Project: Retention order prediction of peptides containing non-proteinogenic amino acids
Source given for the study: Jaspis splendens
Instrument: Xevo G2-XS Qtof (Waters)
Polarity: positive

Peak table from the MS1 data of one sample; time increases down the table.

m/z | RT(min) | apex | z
390.311 | 11.07 | 3.7e2 | -
718.549 | 11.07 | 3.3e2 | -
171.146 | 11.07 | 2.5e2 | -
142.101 | 11.08 | 3.1e2 | -
136.023 | 11.08 | 2.9e2 | -
981.288 | 11.08 | 3.1e2 | -
862.709 | 11.08 | 2.3e2 | 1
283.258 | 11.09 | 4.0e2 | -
142.095 | 11.09 | 2.8e2 | -
60.049 | 11.09 | 4.3e2 | -
137.105 | 11.10 | 2.7e2 | -
115.086 | 11.10 | 3.0e2 | -
60.045 | 11.10 | 5.7e2 | -
718.549 | 11.10 | 3.4e2 | -
862.725 | 11.10 | 2.5e2 | -
171.155 | 11.10 | 2.7e2 | -
256.267 | 11.11 | 4.9e2 | -
311.254 | 11.11 | 3.9e2 | -
147.930 | 11.11 | 3.5e2 | -
547.480 | 11.11 | 2.6e2 | -
255.236 | 11.11 | 2.5e2 | -
863.213 | 11.11 | 4.0e2 | -
144.982 | 11.11 | 3.7e2 | -
315.252 | 11.11 | 3.1e2 | -
116.106 | 11.11 | 2.7e2 | -
745.559 | 11.12 | 2.9e2 | -
311.249 | 11.12 | 4.0e2 | -
111.019 | 11.12 | 3.1e2 | -
149.020 | 11.12 | 2.4e2 | -
257.267 | 11.12 | 5.5e2 | -
130.160 | 11.12 | 2.9e2 | -
88.079 | 11.13 | 4.3e2 | -
144.980 | 11.13 | 2.9e2 | -
60.046 | 11.13 | 5.0e2 | -
149.932 | 11.13 | 4.8e2 | -
744.568 | 11.13 | 4.1e2 | 1
102.096 | 11.13 | 3.8e2 | -
863.708 | 11.14 | 2.3e2 | -
137.107 | 11.14 | 3.4e2 | -
147.935 | 11.15 | 3.5e2 | -
112.087 | 11.15 | 2.8e2 | -
269.251 | 11.15 | 2.4e2 | -
144.984 | 11.15 | 3.1e2 | -
147.932 | 11.15 | 4.2e2 | -
270.282 | 11.15 | 3.3e2 | -
171.150 | 11.15 | 2.9e2 | -
279.090 | 11.15 | 2.5e2 | -
115.090 | 11.16 | 3.0e2 | -
744.556 | 11.16 | 5.0e2 | -
147.928 | 11.16 | 3.4e2 | -
862.713 | 11.16 | 4.5e2 | -
149.930 | 11.16 | 3.5e2 | -
88.075 | 11.16 | 5.0e2 | -
112.087 | 11.17 | 2.5e2 | -
282.278 | 11.17 | 5.8e2 | -
311.259 | 11.17 | 4.2e2 | -
371.100 | 11.17 | 3.5e2 | 1
147.931 | 11.17 | 2.8e2 | -
744.552 | 11.17 | 5.8e2 | -
863.205 | 11.17 | 4.1e2 | -
102.071 | 11.17 | 2.6e2 | -
496.417 | 11.18 | 2.6e2 | -
137.109 | 11.18 | 2.3e2 | -
662.455 | 11.18 | 2.8e2 | -
863.229 | 11.18 | 3.0e2 | -
144.984 | 11.18 | 2.4e2 | -
112.084 | 11.18 | 2.6e2 | -
256.259 | 11.18 | 2.4e2 | -
1075.363 | 11.19 | 2.5e2 | -
744.561 | 11.19 | 5.5e2 | -
142.096 | 11.19 | 2.3e2 | -
282.282 | 11.19 | 3.6e2 | -
744.574 | 11.20 | 3.7e2 | -
137.106 | 11.20 | 3.2e2 | -
745.567 | 11.20 | 2.8e2 | -
863.197 | 11.20 | 2.7e2 | -
547.470 | 11.20 | 2.6e2 | -
147.932 | 11.20 | 4.8e2 | -
115.088 | 11.20 | 5.9e2 | -
144.979 | 11.20 | 3.5e2 | -
863.219 | 11.20 | 2.5e2 | -
354.332 | 11.21 | 3.8e2 | -
137.103 | 11.21 | 2.3e2 | -
980.282 | 11.21 | 2.9e2 | -
88.080 | 11.21 | 4.5e2 | -
311.259 | 11.22 | 3.9e2 | -
863.208 | 11.22 | 3.2e2 | -
537.425 | 11.22 | 2.3e2 | -
60.044 | 11.22 | 4.6e2 | -
60.043 | 11.23 | 5.4e2 | -
279.095 | 11.23 | 3.4e2 | -
228.194 | 11.23 | 3.0e2 | -
957.783 | 11.23 | 2.7e2 | -
112.088 | 11.23 | 3.0e2 | -
208.168 | 11.23 | 2.6e2 | -
863.716 | 11.24 | 3.2e2 | -
149.933 | 11.24 | 5.3e2 | -
86.079 | 11.24 | 2.4e2 | -
147.937 | 11.24 | 2.3e2 | -
311.259 | 11.24 | 3.1e2 | -
115.085 | 11.25 | 5.6e2 | -
540.448 | 11.25 | 2.4e2 | -
958.282 | 11.25 | 2.4e2 | -
85.085 | 11.25 | 3.2e2 | -
88.075 | 11.25 | 5.6e2 | -
240.269 | 11.25 | 2.6e2 | -
147.930 | 11.26 | 3.8e2 | -
863.219 | 11.26 | 5.1e2 | -
137.108 | 11.26 | 3.9e2 | -
279.090 | 11.26 | 2.7e2 | -
60.045 | 11.26 | 6.0e2 | -
115.085 | 11.26 | 3.6e2 | -
147.938 | 11.26 | 2.8e2 | -
744.572 | 11.27 | 3.1e2 | -
60.051 | 11.27 | 2.6e2 | -
240.265 | 11.27 | 2.6e2 | -
672.514 | 11.28 | 2.4e2 | -
149.931 | 11.28 | 4.5e2 | -
226.179 | 11.28 | 4.1e2 | -
115.088 | 11.29 | 5.5e2 | -
226.174 | 11.29 | 4.4e2 | -
496.413 | 11.29 | 3.1e2 | -
862.715 | 11.29 | 5.4e2 | -
147.927 | 11.30 | 3.1e2 | -
863.228 | 11.30 | 2.3e2 | -
584.473 | 11.30 | 3.7e2 | -
115.089 | 11.30 | 4.5e2 | -
60.042 | 11.30 | 3.4e2 | -
980.293 | 11.30 | 2.4e2 | -
885.235 | 11.31 | 2.3e2 | -
628.492 | 11.31 | 2.7e2 | -
137.105 | 11.31 | 3.4e2 | -
980.266 | 11.32 | 3.0e2 | -
149.929 | 11.32 | 4.4e2 | -
85.085 | 11.32 | 3.2e2 | -
271.272 | 11.32 | 3.6e2 | -
863.209 | 11.33 | 4.9e2 | -
147.931 | 11.33 | 3.7e2 | -
102.099 | 11.33 | 2.8e2 | -
147.927 | 11.33 | 3.1e2 | -
112.088 | 11.35 | 3.1e2 | -
60.041 | 11.35 | 2.7e2 | -
862.710 | 11.36 | 4.5e2 | -
137.103 | 11.36 | 3.6e2 | -
149.932 | 11.36 | 3.6e2 | -
130.159 | 11.37 | 2.5e2 | -
980.290 | 11.37 | 3.5e2 | -
137.106 | 11.37 | 2.3e2 | -
88.072 | 11.38 | 5.0e2 | -
1075.363 | 11.38 | 3.1e2 | -
147.934 | 11.38 | 5.6e2 | -
88.081 | 11.38 | 2.8e2 | -
957.759 | 11.38 | 2.8e2 | -
88.076 | 11.39 | 5.6e2 | -
149.933 | 11.39 | 3.8e2 | -
171.149 | 11.39 | 3.1e2 | -
137.107 | 11.39 | 2.8e2 | -
958.282 | 11.39 | 3.3e2 | -
115.094 | 11.39 | 2.8e2 | -
863.202 | 11.39 | 2.6e2 | -
147.925 | 11.39 | 2.4e2 | -
112.089 | 11.39 | 2.4e2 | -
88.083 | 11.40 | 2.4e2 | -
144.983 | 11.40 | 2.4e2 | -
147.928 | 11.40 | 2.5e2 | -
652.509 | 11.40 | 2.5e2 | -
116.109 | 11.40 | 2.3e2 | -
60.047 | 11.41 | 4.3e2 | -
328.322 | 11.41 | 4.3e2 | -
130.157 | 11.41 | 3.0e2 | -
112.086 | 11.41 | 2.3e2 | -
862.710 | 11.42 | 4.2e2 | -
863.220 | 11.45 | 5.9e2 | -
112.091 | 11.45 | 3.0e2 | -
982.280 | 11.45 | 2.7e2 | -
885.235 | 11.45 | 2.7e2 | -
137.110 | 11.46 | 3.3e2 | -
88.080 | 11.46 | 4.5e2 | -
112.087 | 11.46 | 3.8e2 | -
862.721 | 11.46 | 3.5e2 | -
279.094 | 11.46 | 2.5e2 | -
885.238 | 11.47 | 2.9e2 | -
863.202 | 11.47 | 3.0e2 | -
115.090 | 11.48 | 4.5e2 | -
86.084 | 11.48 | 2.4e2 | -
147.929 | 11.48 | 4.6e2 | -
863.705 | 11.48 | 2.7e2 | -
936.253 | 11.49 | 4.4e2 | -
85.085 | 11.49 | 3.5e2 | -
863.227 | 11.49 | 3.0e2 | 1
863.210 | 11.49 | 5.8e2 | -
102.099 | 11.50 | 2.5e2 | -
1053.851 | 11.50 | 2.3e2 | -
60.043 | 11.50 | 4.3e2 | -
149.930 | 11.50 | 4.2e2 | -
862.717 | 11.50 | 4.0e2 | -
149.928 | 11.50 | 3.9e2 | -
60.050 | 11.51 | 3.8e2 | -
115.081 | 11.51 | 2.3e2 | -
863.188 | 11.51 | 3.2e2 | -
